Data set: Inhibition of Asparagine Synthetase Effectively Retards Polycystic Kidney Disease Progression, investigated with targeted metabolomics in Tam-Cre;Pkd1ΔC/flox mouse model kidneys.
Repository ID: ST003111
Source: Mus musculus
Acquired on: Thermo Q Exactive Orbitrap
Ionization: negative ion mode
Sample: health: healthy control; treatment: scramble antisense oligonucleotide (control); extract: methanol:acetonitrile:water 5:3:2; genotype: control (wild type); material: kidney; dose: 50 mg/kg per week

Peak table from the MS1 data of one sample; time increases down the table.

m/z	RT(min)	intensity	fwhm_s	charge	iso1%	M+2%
754.973	0.70	1.4e5	3	-	-	-
385.991	0.70	1.3e5	3	-	-	-
453.978	0.70	1.3e5	2	-	-	-
535.981	0.70	1.3e5	3	-	-	-
644.939	0.70	9.6e4	6	-	-	-
418.011	0.70	9.5e4	3	-	-	-
836.976	0.70	7.4e4	5	-	-	-
732.971	0.71	6.6e5	5	1	21	-
636.952	0.71	5.3e5	5	-	-	-
718.955	0.71	3.5e5	3	1	29	-
814.974	0.71	3.2e5	3	1	33	-
828.989	0.71	2.5e5	4	-	-	-
910.992	0.71	2.2e5	2	-	-	-
442.956	0.71	2.2e5	3	-	-	-
622.936	0.71	1.3e5	5	-	-	-
549.997	0.71	1.2e5	3	-	-	-
704.939	0.71	1.1e5	4	-	-	-
405.005	0.71	1.1e5	5	-	-	-
578.100	0.71	9.2e4	2	-	-	-
72.112	0.71	8.6e4	1	-	-	-
500.014	0.71	8.2e4	3	-	-	-
633.958	0.71	7.1e4	2	-	-	-
746.986	0.71	6.9e5	5	1	23	17
404.998	0.71	4.0e5	5	-	-	-
584.978	0.71	3.2e5	5	-	-	-
583.984	0.71	2.6e5	5	-	-	-
570.962	0.71	1.9e5	5	-	-	-
307.985	0.71	1.8e5	6	-	-	-
540.933	0.71	1.6e5	5	-	-	-
816.932	0.71	1.4e5	4	-	-	-
145.098	0.71	1.4e5	5	-	-	-
750.944	0.71	1.1e5	2	-	-	-
278.950	0.71	1.1e5	6	-	-	-
303.988	0.71	1.1e5	2	-	-	-
763.963	0.71	9.9e4	3	-	-	-
764.959	0.71	9.7e4	4	-	-	-
109.041	0.71	9.6e4	7	-	-	-
160.038	0.71	8.8e4	1	-	-	-
565.970	0.71	8.5e4	2	-	-	-
926.965	0.71	7.8e4	4	-	-	-
482.081	0.71	7.5e4	2	-	-	-
831.951	0.71	6.5e4	4	-	-	-
554.949	0.72	5.3e5	5	1	18	-
120.032	0.72	1.9e5	21	-	-	-
912.951	0.72	1.3e5	3	-	-	-
846.921	0.72	1.1e5	4	-	-	-
221.984	0.72	9.7e4	3	-	-	-
898.934	0.72	8.9e4	4	-	-	-
158.995	0.72	8.7e4	5	-	-	-
647.973	0.72	8.6e4	2	-	-	-
748.945	0.72	3.7e5	5	-	-	-
822.961	0.72	9.8e4	5	-	-	-
390.989	0.72	8.6e4	4	-	-	-
556.907	0.72	8.5e4	4	-	-	-
666.942	0.73	5.9e5	5	1	15	23
292.966	0.73	5.6e5	6	-	-	-
472.946	0.73	4.6e5	5	-	-	-
830.948	0.73	2.4e5	5	-	-	-
488.959	0.73	2.0e5	5	-	-	-
844.963	0.73	1.9e5	5	-	-	-
668.900	0.73	9.4e4	5	-	-	-
720.913	0.73	7.6e4	4	-	-	-
840.893	0.73	7.6e4	4	-	-	-
502.935	0.73	5.0e5	5	-	-	-
502.975	0.73	3.2e5	5	-	-	-
97.041	0.73	2.2e5	12	-	-	-
308.940	0.73	1.9e5	5	-	-	-
860.937	0.73	1.2e5	2	-	-	-
255.107	0.73	1.1e5	4	-	-	-
65.015	0.73	9.4e4	3	-	-	-
322.955	0.74	7.3e5	5	-	-	-
322.000	0.74	5.3e5	6	-	-	-
322.995	0.74	4.2e5	5	-	-	-
570.923	0.74	2.4e5	5	-	-	-
338.969	0.74	2.3e5	5	-	-	-
406.956	0.74	2.0e5	6	-	-	-
487.965	0.74	1.8e5	5	-	-	-
734.929	0.74	1.7e5	5	-	-	-
599.958	0.74	1.5e5	4	-	-	-
504.933	0.74	1.2e5	5	-	-	-
210.963	0.74	1.1e5	2	-	-	-
562.936	0.74	1.1e5	5	-	-	-
660.913	0.74	1.1e5	5	-	-	-
324.953	0.74	1.0e5	5	-	-	-
585.942	0.74	9.0e4	4	-	-	-
422.930	0.74	8.1e4	4	-	-	-
749.947	0.74	8.0e4	4	-	-	-
616.927	0.74	7.9e4	1	-	-	-
832.906	0.74	7.5e4	4	-	-	-
736.927	0.74	7.0e4	2	-	-	-
87.020	0.74	6.7e4	6	-	-	-
698.889	0.74	6.5e4	4	-	-	-
404.003	0.74	6.1e5	6	-	-	-
444.951	0.74	3.2e5	4	-	-	-
652.926	0.74	2.7e5	5	-	-	-
144.973	0.74	2.0e5	6	-	-	-
488.920	0.74	1.8e5	5	-	-	-
227.101	0.74	1.6e5	5	-	-	-
396.972	0.74	1.4e5	6	-	-	-
578.910	0.74	1.2e5	5	-	-	-
